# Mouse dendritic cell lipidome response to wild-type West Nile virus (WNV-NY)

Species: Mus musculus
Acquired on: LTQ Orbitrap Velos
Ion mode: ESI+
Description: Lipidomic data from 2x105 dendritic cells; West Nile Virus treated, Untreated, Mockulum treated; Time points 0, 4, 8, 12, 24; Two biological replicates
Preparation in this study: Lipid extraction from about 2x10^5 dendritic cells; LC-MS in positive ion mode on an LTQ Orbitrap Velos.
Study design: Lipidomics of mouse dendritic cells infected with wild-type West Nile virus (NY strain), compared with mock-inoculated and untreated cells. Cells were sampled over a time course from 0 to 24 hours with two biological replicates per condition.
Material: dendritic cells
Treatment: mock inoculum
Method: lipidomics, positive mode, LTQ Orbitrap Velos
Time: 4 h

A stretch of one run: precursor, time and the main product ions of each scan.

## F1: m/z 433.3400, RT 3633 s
85.0630(0.45), 99.1331(0.19), 127.0742(0.69), 141.0623(0.76), 148.9588(0.27), 275.0519(0.93), 289.1867(1.00), 293.2173(0.27), 307.1503(0.29), 320.9110(0.42), 322.8624(0.29), 377.0581(0.27), 415.3900(0.55), 416.3547(0.18)

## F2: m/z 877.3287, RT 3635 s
551.5854(0.08), 577.6258(0.17), 615.5981(0.10), 621.4720(0.11), 671.6962(0.09), 694.6847(0.09), 817.6108(0.16), 818.5366(0.09), 821.3970(1.00), 832.2362(0.10), 842.6742(0.10), 847.4468(0.10), 859.3506(0.73), 860.1097(0.35)

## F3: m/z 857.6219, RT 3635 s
97.1015(0.04), 116.9689(0.26), 134.9788(0.04), 184.0747(0.94), 185.0789(0.11), 195.0375(1.00), 219.1760(0.50), 275.2384(0.23), 311.2985(0.04), 431.2258(0.04), 524.4881(0.04), 547.4341(0.04), 576.0289(0.62), 620.0173(0.09)

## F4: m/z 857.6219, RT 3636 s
194.9099(0.09), 219.0446(1.00), 275.1841(0.45), 619.9652(0.25), 651.3647(0.07), 704.1162(0.06), 718.2189(0.06), 732.1718(0.06), 760.2540(0.06), 784.3353(0.09), 788.1797(0.07), 802.2620(0.06), 839.7627(0.17), 840.6631(0.19)

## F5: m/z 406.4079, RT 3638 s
142.1144(1.00), 371.4439(0.03), 389.4101(0.11)

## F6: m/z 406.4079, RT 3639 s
142.1152(1.00), 371.4178(0.03), 389.4453(0.11)

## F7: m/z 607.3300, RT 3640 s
271.1454(0.10), 272.1624(0.15), 273.1617(0.10), 279.0614(0.22), 280.0716(0.23), 281.0722(0.09), 297.1094(0.08), 335.1464(0.22), 336.1408(0.37), 337.1570(0.26), 494.2184(0.18), 495.2063(0.19), 550.3223(0.26), 551.2886(1.00)

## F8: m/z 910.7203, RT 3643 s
283.0911(0.28), 283.8868(0.07), 311.3505(0.07), 521.5587(0.05), 578.4320(0.07), 627.5565(0.09), 649.6122(0.20), 650.6038(1.00), 824.0441(0.05), 852.5957(0.06), 863.8081(0.05), 866.9323(0.06), 878.7406(0.08), 892.9569(0.15)

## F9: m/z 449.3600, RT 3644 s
85.0831(0.32), 86.0946(0.17), 99.0993(0.27), 141.0896(0.92), 142.1185(0.73), 143.1639(0.19), 148.9777(0.12), 289.1895(0.36), 290.1781(0.94), 291.1629(1.00), 308.2032(0.31), 309.2600(0.34), 431.4522(0.89), 433.0161(0.28)

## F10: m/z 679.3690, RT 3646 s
184.2201(0.05), 309.3146(0.04), 367.3597(0.03), 472.3305(0.03), 485.4917(0.04), 567.3890(0.04), 605.4817(0.05), 607.6335(0.07), 623.5789(0.21), 661.5611(1.00), 662.6573(0.13)

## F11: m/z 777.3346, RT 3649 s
184.1076(0.09), 387.4042(0.11), 390.2676(0.11), 391.4078(0.17), 393.3314(0.07), 441.2752(0.04), 465.5639(0.04), 636.4995(0.04), 664.4973(0.08), 720.4740(0.05), 721.4886(0.11), 758.7361(0.21), 759.3834(0.93), 760.3893(1.00)

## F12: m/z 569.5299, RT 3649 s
236.1844(0.03), 270.9592(0.14), 294.8200(0.03), 311.2943(0.04), 312.3009(0.04), 401.1098(0.15), 405.1428(0.05), 457.1722(1.00), 513.2361(0.14), 513.3484(0.06)

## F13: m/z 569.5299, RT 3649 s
311.3236(0.04), 429.2378(0.05), 457.1633(0.11), 497.5425(0.04), 513.2463(1.00), 513.8593(0.05), 551.4974(0.13), 552.5076(0.11), 553.4287(0.12)

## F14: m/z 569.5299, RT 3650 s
429.2672(0.04), 457.2671(0.11), 513.2618(1.00), 551.4063(0.16), 552.4588(0.12), 553.3813(0.12)

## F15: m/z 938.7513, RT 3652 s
281.3417(0.16), 298.0123(0.09), 483.2081(0.09), 502.3499(0.23), 612.5244(0.09), 657.1817(0.09), 664.7310(0.09), 720.4945(1.00), 721.5208(0.32), 856.5278(0.10), 882.5953(0.31), 891.6940(0.14), 920.7238(0.42), 922.0681(0.21)

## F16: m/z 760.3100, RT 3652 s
184.0748(0.20), 314.3078(0.34), 508.0243(0.02), 760.3079(1.00)

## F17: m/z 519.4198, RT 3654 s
239.2097(0.05), 255.1783(0.05), 263.3210(0.08), 281.2668(0.17), 309.3419(0.04), 429.4784(0.04), 447.5277(0.19), 459.4684(0.05), 461.4762(0.05), 476.0888(0.19), 483.5573(0.10), 501.4744(1.00), 502.4812(0.19), 503.3107(0.05)

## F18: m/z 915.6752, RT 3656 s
331.1488(0.07), 455.2245(0.07), 499.3470(0.06), 543.3706(0.06), 725.4192(0.08), 739.7617(0.09), 764.5343(0.11), 787.4235(0.20), 791.6127(0.09), 857.6915(1.00), 859.6669(0.13), 887.5211(0.07), 897.7516(0.34), 899.0968(0.12)

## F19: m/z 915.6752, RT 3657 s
469.4209(0.75), 519.5822(0.09), 554.5308(0.06), 618.7421(0.09), 659.4278(0.08), 786.5848(0.14), 787.5197(0.10), 825.8168(0.14), 835.4915(0.09), 850.3212(0.10), 857.5251(1.00), 884.5879(0.11), 897.6843(0.09), 898.6829(0.23)

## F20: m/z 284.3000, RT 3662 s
88.0982(0.04), 130.1338(0.04), 142.1332(0.05), 150.0862(0.03), 156.0076(0.03), 158.0929(0.17), 200.2304(0.04), 247.2783(0.05), 248.2472(0.23), 249.2981(0.41), 256.2587(0.10), 266.2401(0.49), 267.2534(0.79), 284.2999(1.00)

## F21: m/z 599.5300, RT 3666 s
109.1024(0.62), 120.9830(0.86), 123.1183(0.54), 165.7931(0.46), 179.0499(1.00), 188.8979(0.51), 329.0883(0.54), 333.2611(0.51), 403.0313(0.46), 435.9995(0.59), 447.4438(0.49), 455.1036(0.58), 486.2871(0.55), 539.9077(0.48)

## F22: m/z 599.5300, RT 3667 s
313.3659(0.10), 314.3315(0.03), 316.3591(0.05), 335.1312(0.03), 508.5818(0.05), 512.6700(0.05), 527.4459(0.05), 543.3915(0.16), 554.6494(0.07), 557.6346(0.03), 561.6185(0.03), 581.6250(1.00), 582.4791(0.19), 583.7530(0.08)

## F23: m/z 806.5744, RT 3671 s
184.0158(1.00), 195.0469(0.03), 370.2347(0.14), 588.4533(0.34), 589.4760(0.05), 788.6548(0.05)

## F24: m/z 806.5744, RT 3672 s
184.0334(1.00), 195.0616(0.03), 370.1234(0.11), 588.3656(0.28), 589.4541(0.04), 788.6226(0.03)

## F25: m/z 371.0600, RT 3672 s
116.9689(0.13), 195.0376(1.00), 268.9519(0.08), 310.9990(0.10), 329.0097(0.14), 353.0464(0.04), 371.0567(0.08)

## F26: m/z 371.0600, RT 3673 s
111.1106(0.04), 129.0001(0.15), 147.0038(0.13), 195.0085(0.21), 241.2290(0.11), 244.1391(0.03), 259.1100(0.48), 295.0944(0.09), 311.0914(0.10), 314.3173(0.07), 315.3198(0.05), 328.9881(1.00), 353.0502(0.31), 355.1156(0.21)

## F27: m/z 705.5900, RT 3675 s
184.0749(1.00), 185.0784(0.26), 186.0791(0.11)

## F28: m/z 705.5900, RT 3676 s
184.0190(1.00), 184.9807(0.32), 185.9908(0.13), 687.5764(0.19)

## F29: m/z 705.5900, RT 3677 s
184.0386(1.00), 185.0303(0.30), 186.0516(0.14), 687.6012(0.21)

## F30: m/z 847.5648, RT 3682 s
184.0856(0.34), 533.1143(0.18), 575.6045(0.17), 576.6018(0.31), 641.4507(0.26), 680.3877(0.18), 715.7003(0.17), 770.6648(0.27), 782.4039(0.19), 787.8079(0.31), 791.1008(0.30), 791.7059(0.35), 828.8577(0.36), 829.9382(1.00)

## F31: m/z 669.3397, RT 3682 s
255.1709(0.10), 277.2793(0.13), 283.3035(0.03), 295.2649(0.59), 311.3236(0.05), 340.0885(0.28), 544.6450(0.03), 623.5448(0.04), 624.3835(0.10), 640.4895(0.03), 650.5804(0.08), 652.1299(1.00), 652.8210(0.03), 660.8855(0.03)

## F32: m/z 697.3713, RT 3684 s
305.3522(0.18), 323.3140(1.00), 336.3355(0.12), 337.3300(0.08), 340.0016(0.32), 361.2805(0.04), 362.4211(0.06), 453.0764(0.04), 599.5850(0.04), 639.4643(0.03), 641.3925(0.04), 678.8190(0.09), 679.6426(0.33), 680.3849(0.84)

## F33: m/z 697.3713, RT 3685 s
305.3458(0.11), 311.3485(0.03), 323.3380(0.73), 336.2853(0.12), 337.2974(0.09), 339.9682(0.19), 361.3294(0.05), 362.4039(0.04), 625.5725(0.03), 641.5018(0.06), 679.0295(0.07), 680.2417(1.00)

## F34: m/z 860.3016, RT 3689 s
268.3384(0.01), 314.2900(0.12), 315.2691(0.01), 575.9553(0.01), 608.0556(0.05), 620.0432(0.01), 650.1614(0.01), 860.2993(1.00)

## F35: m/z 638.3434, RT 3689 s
255.2339(0.03), 337.0266(0.06), 393.0897(0.10), 394.0927(0.10), 449.1330(0.05), 469.2181(0.04), 470.1221(0.03), 470.2214(0.07), 525.1843(0.13), 526.1872(0.30), 526.2819(0.07), 581.2464(0.12), 582.2501(1.00)

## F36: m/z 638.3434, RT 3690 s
526.3302(0.06), 581.2963(0.19), 582.2820(1.00), 583.3827(0.04), 619.9370(0.03), 620.7533(0.06), 621.4193(0.26)

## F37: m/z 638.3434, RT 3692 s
526.2904(0.05), 581.2408(0.17), 582.2706(1.00), 583.2982(0.04), 620.6617(0.08), 621.4190(0.22)

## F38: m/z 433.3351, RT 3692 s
85.1206(0.43), 127.1317(0.61), 141.1472(0.64), 149.0457(0.27), 275.1151(0.97), 279.0008(0.10), 289.1217(1.00), 293.1693(0.25), 307.2843(0.29), 321.0443(0.21), 377.1463(0.32), 414.4811(0.13), 415.4373(0.91), 416.4779(0.21)

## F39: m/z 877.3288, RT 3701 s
311.1805(0.10), 369.3077(0.07), 578.7402(0.08), 605.6459(0.08), 648.7617(0.06), 765.4879(0.14), 800.6503(0.10), 805.7284(0.09), 817.5143(0.07), 821.5037(1.00), 831.6880(0.10), 832.5796(0.06), 859.4597(0.72), 860.4347(0.16)

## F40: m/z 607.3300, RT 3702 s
241.0147(0.10), 272.1792(0.13), 273.1831(0.10), 279.0623(0.25), 280.0690(0.27), 297.0556(0.10), 298.1109(0.09), 335.1712(0.20), 336.1839(0.34), 337.1668(0.23), 494.2000(0.19), 495.1873(0.20), 550.3289(0.25), 551.3280(1.00)

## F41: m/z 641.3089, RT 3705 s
194.9972(0.04), 267.3005(0.42), 339.8929(0.24), 584.4156(0.04), 585.3530(0.03), 622.7552(0.10), 624.1532(1.00), 625.0392(0.04)

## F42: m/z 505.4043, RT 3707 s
235.1364(0.06), 267.2744(0.06), 281.2278(0.14), 282.1741(0.11), 283.1574(0.12), 310.3654(0.22), 350.2896(0.04), 369.3025(0.05), 375.3714(0.06), 415.4645(0.07), 433.5194(0.30), 460.4638(0.04), 487.5492(1.00), 488.5054(0.41)

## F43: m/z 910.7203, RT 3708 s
474.7604(0.35), 552.4923(0.29), 605.2286(0.30), 606.1064(0.33), 640.5566(0.30), 650.5574(0.29), 691.5919(0.34), 751.2893(0.46), 757.3848(0.30), 780.6479(0.35), 825.6498(0.28), 854.4465(1.00), 892.5305(0.41), 901.8817(0.31)

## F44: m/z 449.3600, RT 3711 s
85.1166(0.16), 100.1316(0.08), 141.1052(0.36), 142.1034(0.39), 143.1151(0.10), 184.1950(0.08), 289.2179(0.23), 290.2188(0.55), 291.1850(0.52), 308.2934(0.14), 309.2184(0.17), 413.5052(0.15), 431.4846(1.00), 432.4124(0.10)

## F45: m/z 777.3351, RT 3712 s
168.0064(0.03), 184.0746(1.00), 185.0779(0.08), 353.1901(0.23), 476.0340(0.25), 477.0357(0.16), 520.0257(0.12), 521.0281(0.05), 721.4429(0.19)

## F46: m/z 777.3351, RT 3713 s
184.0526(0.09), 353.2635(0.04), 721.5389(0.26), 758.7371(0.09), 759.3474(1.00), 760.2820(0.25)

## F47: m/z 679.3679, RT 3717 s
184.0508(0.07), 255.3011(0.13), 256.1242(0.08), 417.4106(0.07), 437.4120(0.06), 473.3597(0.06), 525.4499(0.33), 549.5094(0.07), 567.2931(0.09), 607.6545(0.10), 616.3925(0.11), 623.4534(1.00), 661.5092(0.81), 662.3817(0.26)

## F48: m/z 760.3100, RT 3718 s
184.0748(0.18), 314.3077(0.34), 508.0234(0.02), 760.3079(1.00)

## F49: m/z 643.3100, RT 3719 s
267.2736(0.30), 268.3324(0.14), 269.3046(0.13), 340.0511(0.06), 341.0023(0.05), 342.0712(0.17), 405.2353(0.05), 624.9828(0.12), 626.2568(1.00)

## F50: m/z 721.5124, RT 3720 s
125.0014(0.04), 184.0745(1.00), 185.0781(0.19), 282.2797(0.04)

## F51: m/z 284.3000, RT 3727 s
88.1083(0.05), 158.1321(0.12), 164.2117(0.03), 186.1599(0.04), 239.0349(0.04), 247.3029(0.05), 248.2724(0.19), 249.2511(0.46), 256.2433(0.15), 266.2631(0.35), 267.2512(0.90), 267.8589(0.09), 284.2961(1.00)

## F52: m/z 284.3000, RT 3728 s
141.1364(0.03), 149.1295(0.03), 152.1901(0.03), 157.1034(0.03), 165.1482(0.05), 223.0496(0.04), 228.2144(0.04), 248.2481(0.18), 249.2718(0.44), 266.2892(0.38), 267.2469(1.00)

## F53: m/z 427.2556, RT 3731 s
194.9975(0.07), 197.0132(0.11), 210.9926(0.11), 213.0082(0.11), 229.0032(0.23), 263.0607(0.07), 265.0763(0.22), 279.0560(0.07), 279.0922(0.12), 281.0714(0.16), 295.0872(0.07), 297.0665(0.08), 347.1554(0.06), 427.2548(1.00)

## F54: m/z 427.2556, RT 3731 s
164.8950(0.05), 178.9659(0.61), 194.9614(0.08), 247.0118(0.88), 261.0034(0.87), 263.0740(0.09), 277.0241(0.05), 279.0487(0.05), 329.0456(1.00), 345.1178(0.06), 347.1420(0.03), 409.4034(0.03), 427.2504(0.31)

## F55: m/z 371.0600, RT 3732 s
116.9690(0.14), 195.0377(1.00), 268.9520(0.08), 310.9992(0.10), 329.0099(0.14), 353.0468(0.05), 371.0572(0.08)

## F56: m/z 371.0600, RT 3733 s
129.0007(0.05), 147.0489(0.03), 195.0082(0.20), 241.1597(0.05), 259.1776(0.14), 295.0074(0.10), 299.3047(0.03), 311.0262(0.06), 329.0064(1.00), 353.1326(0.19), 355.0860(0.11)

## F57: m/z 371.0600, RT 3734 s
129.0140(0.05), 147.0586(0.06), 194.9650(0.20), 237.1116(0.03), 241.1582(0.04), 259.1404(0.18), 268.8947(0.04), 295.0739(0.09), 299.2980(0.03), 310.9957(0.08), 328.3493(0.03), 329.0049(1.00), 353.0759(0.19), 355.0288(0.11)

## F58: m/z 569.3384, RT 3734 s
240.9854(0.11), 307.0694(0.08), 321.0484(0.07), 323.0643(0.70), 325.0802(0.13), 337.0797(0.17), 339.0599(0.16), 389.1476(0.21), 405.1431(1.00), 407.1589(0.28), 419.1590(0.08), 471.2271(0.15), 487.2221(0.38), 489.2375(0.19)

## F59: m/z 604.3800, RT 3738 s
147.1185(0.04), 223.0533(0.18), 225.0686(0.04), 241.0644(0.07), 279.1165(1.00), 297.1273(0.18), 335.1799(0.09), 343.0885(0.13), 353.1901(0.05), 361.0994(0.10), 399.1528(0.05), 437.1254(0.04), 493.1915(0.09), 549.2561(0.07)

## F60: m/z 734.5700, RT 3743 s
184.0278(1.00), 184.9846(0.21), 186.0163(0.07), 350.2462(0.11), 385.3328(0.06)

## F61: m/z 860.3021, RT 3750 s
314.2678(1.00), 315.2638(0.11), 608.0587(0.35), 620.0687(0.07), 650.0927(0.07)

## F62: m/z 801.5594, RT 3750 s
122.9569(0.04), 157.8562(0.04), 184.0748(0.93), 185.0785(0.06), 219.1759(1.00), 250.7580(0.04), 269.3079(0.07), 270.3179(0.14), 290.7739(0.04), 394.4745(0.04), 505.0513(0.08), 549.2411(0.04), 692.1169(0.04), 700.7626(0.04)

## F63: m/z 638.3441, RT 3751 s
255.2347(0.04), 283.2646(0.04), 337.0263(0.05), 393.0893(0.11), 394.0928(0.09), 525.1840(0.10), 526.1871(0.30), 581.2466(0.14), 582.2502(1.00)

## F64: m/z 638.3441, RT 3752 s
581.2261(0.18), 582.2632(1.00), 583.3345(0.04), 619.8909(0.03), 620.6498(0.12), 621.3910(0.26)

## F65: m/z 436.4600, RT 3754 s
226.2109(0.10), 240.2447(0.13), 254.2264(0.15), 268.2636(0.16), 282.2973(0.23), 296.2862(0.19), 310.3014(0.19), 324.3014(0.21), 338.3633(0.17), 352.3700(0.20), 366.3918(0.13), 380.4059(0.09), 401.4225(0.56), 419.4554(1.00)

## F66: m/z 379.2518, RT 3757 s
175.0620(0.04), 191.0571(0.08), 193.0728(0.16), 209.0678(0.09), 243.1252(0.29), 259.1203(0.57), 261.1358(0.78), 275.1153(0.07), 277.1311(0.24), 311.1883(0.64), 327.1835(0.09), 329.1988(1.00), 379.2517(0.40)

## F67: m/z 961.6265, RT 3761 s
314.3073(0.65), 315.3108(1.00), 316.3137(0.06), 961.6154(0.09)

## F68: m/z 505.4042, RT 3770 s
95.0867(0.68), 97.1015(0.57), 108.0454(1.00), 109.1022(0.76), 111.1178(0.46), 123.1175(0.53), 126.9596(0.35), 151.1479(0.35), 188.0157(0.34), 188.1042(0.40), 201.0883(0.32), 223.2819(0.44), 234.0929(0.33), 488.7666(0.40)

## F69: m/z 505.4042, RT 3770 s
207.2441(0.05), 221.1382(0.07), 265.2779(0.09), 281.1954(0.12), 339.2545(0.05), 415.4381(0.07), 431.3510(0.07), 433.4328(0.27), 445.5414(0.09), 463.3194(0.06), 469.5757(0.09), 477.5058(0.11), 487.5058(1.00), 488.4369(0.53)

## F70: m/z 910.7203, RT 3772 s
311.2924(0.69), 312.3651(0.34), 386.2879(0.32), 650.8045(0.74), 726.5616(0.28), 728.4180(0.40), 754.8593(0.42), 787.7441(0.41), 826.5542(0.42), 838.4027(0.44), 854.5483(0.36), 865.5106(0.53), 892.3452(1.00), 893.1761(0.58)

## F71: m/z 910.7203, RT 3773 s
311.3337(1.00), 312.2506(0.32), 340.2464(0.27), 460.4836(0.20), 549.5203(0.24), 650.5244(0.32), 782.5393(0.24), 847.9640(0.39), 852.6115(0.21), 873.0979(0.21), 874.6874(0.30), 882.8514(0.24), 883.8049(0.27), 892.7748(0.26)

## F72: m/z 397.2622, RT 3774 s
205.2147(0.25), 215.2672(0.34), 223.0591(0.49), 229.1980(0.47), 243.2890(0.35), 257.3016(0.56), 271.2921(0.73), 285.2627(0.51), 313.3066(0.38), 325.2338(0.25), 327.3688(0.44), 341.3228(0.32), 377.4469(0.34), 379.3867(1.00)

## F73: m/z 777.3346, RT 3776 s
184.2206(0.06), 360.9701(0.12), 388.3931(0.05), 390.2758(0.10), 391.3823(0.05), 392.3763(0.06), 393.4326(0.06), 425.3444(0.17), 592.6444(0.11), 636.6312(0.07), 664.5288(0.06), 721.4150(0.67), 758.9413(0.09), 760.1301(1.00)

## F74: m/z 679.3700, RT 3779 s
121.0892(0.05), 143.9144(0.05), 169.9567(0.04), 184.0746(1.00), 185.0787(0.11), 237.1698(0.05), 260.8973(0.06), 289.9177(0.05), 317.7180(0.06), 605.3857(0.07), 635.9752(0.06), 650.0703(0.05), 661.4437(0.09)

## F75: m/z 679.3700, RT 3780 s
183.9944(0.60), 185.1030(0.12), 271.1372(0.11), 279.0434(0.13), 309.2971(0.15), 323.3877(0.15), 353.2488(0.23), 409.4017(0.22), 437.4020(0.11), 605.4768(0.11), 607.6407(0.14), 623.3173(0.66), 661.5103(1.00), 662.5846(0.64)

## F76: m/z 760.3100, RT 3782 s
184.0508(1.00), 185.0380(0.12), 268.3041(0.08), 314.3334(0.72), 508.0501(0.25), 520.0662(0.05)

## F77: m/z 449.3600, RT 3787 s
100.0964(0.07), 141.0804(0.38), 142.1472(0.26), 143.1272(0.07), 184.2062(0.06), 289.0798(0.22), 290.1223(0.50), 291.1385(0.55), 308.1780(0.13), 309.1450(0.15), 413.4889(0.26), 430.5155(0.08), 431.4339(1.00), 432.4466(0.16)

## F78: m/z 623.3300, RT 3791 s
361.0917(0.16), 417.1126(1.00), 567.2681(0.05)

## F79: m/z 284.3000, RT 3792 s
127.1248(0.04), 136.1065(0.03), 137.1134(0.03), 150.1107(0.04), 151.1822(0.03), 158.1401(0.17), 178.0732(0.03), 186.1392(0.04), 228.1971(0.05), 247.2726(0.11), 249.2470(0.51), 256.2956(0.09), 266.2189(0.51), 267.2503(1.00)

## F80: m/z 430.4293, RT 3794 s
209.0018(0.12), 211.0306(0.07), 235.2791(0.05), 318.9903(0.31), 320.2977(0.10), 320.9283(1.00), 341.0607(0.24), 342.1310(0.53), 343.1576(0.26), 360.2759(0.08), 371.3403(0.06), 374.3286(0.07), 413.4415(0.53), 421.9616(0.07)

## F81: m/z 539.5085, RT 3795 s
281.2975(0.12), 282.2654(0.15), 283.2343(0.06), 299.2962(0.04), 300.2889(0.04), 310.3132(0.03), 506.0926(0.03), 520.6921(0.06), 521.5182(1.00), 522.1674(0.14)

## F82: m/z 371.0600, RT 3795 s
116.9689(0.12), 195.0376(1.00), 268.9519(0.08), 310.9991(0.11), 329.0098(0.14), 353.0468(0.04), 371.0571(0.08)

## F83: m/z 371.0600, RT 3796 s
129.0305(0.07), 147.0442(0.06), 194.9855(0.21), 241.1176(0.04), 259.1249(0.20), 268.8874(0.03), 294.9616(0.09), 299.1177(0.05), 310.9671(0.08), 328.9509(1.00), 353.1596(0.19), 355.1089(0.15)

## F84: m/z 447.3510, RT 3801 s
85.0950(0.21), 141.0313(0.68), 149.0385(0.07), 289.0739(1.00), 307.1799(0.28)

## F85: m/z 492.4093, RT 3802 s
228.1595(0.13), 282.2184(0.24), 446.4599(0.04), 447.3274(1.00), 474.5245(0.10)

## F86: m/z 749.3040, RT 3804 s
184.0748(1.00), 185.0779(0.15), 186.0784(0.09), 364.2631(0.05), 385.2768(0.13), 386.2800(0.17)

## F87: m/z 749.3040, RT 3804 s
184.0573(0.08), 266.3253(0.03), 364.2509(1.00), 365.2753(0.70), 385.2931(0.33), 386.3040(0.38), 390.3985(0.03), 391.3315(0.04), 730.7267(0.05), 731.6093(0.36)

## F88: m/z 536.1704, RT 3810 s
149.0461(0.46), 167.0569(0.20), 221.0862(0.09), 223.0656(0.11), 239.0969(0.07), 254.2502(0.11), 271.2768(0.06), 281.0534(0.48), 299.0642(1.00), 308.2969(0.11), 341.0203(0.07), 344.9792(0.21), 359.0311(0.17), 415.0403(0.48)

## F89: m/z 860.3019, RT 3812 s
268.2866(0.07), 314.3014(1.00), 315.3789(0.12), 608.0714(0.36), 620.0655(0.06)

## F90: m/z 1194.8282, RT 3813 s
563.2803(0.19), 619.3085(0.22), 675.4012(0.40), 729.2516(0.71), 731.4772(0.59), 785.2112(1.00), 787.4708(0.12), 839.9139(0.09), 841.2905(0.94), 843.5509(0.11), 896.8430(0.15), 897.5250(0.40), 899.6561(0.10), 953.4636(0.14)

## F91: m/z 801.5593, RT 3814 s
116.9689(0.10), 184.0746(1.00), 185.0789(0.08), 195.0372(0.15), 219.1757(0.57), 270.3171(0.08), 338.3434(0.05), 505.0509(0.04), 564.3630(0.03), 603.5317(0.03), 608.6824(0.03), 652.0719(0.03), 795.5975(0.03)
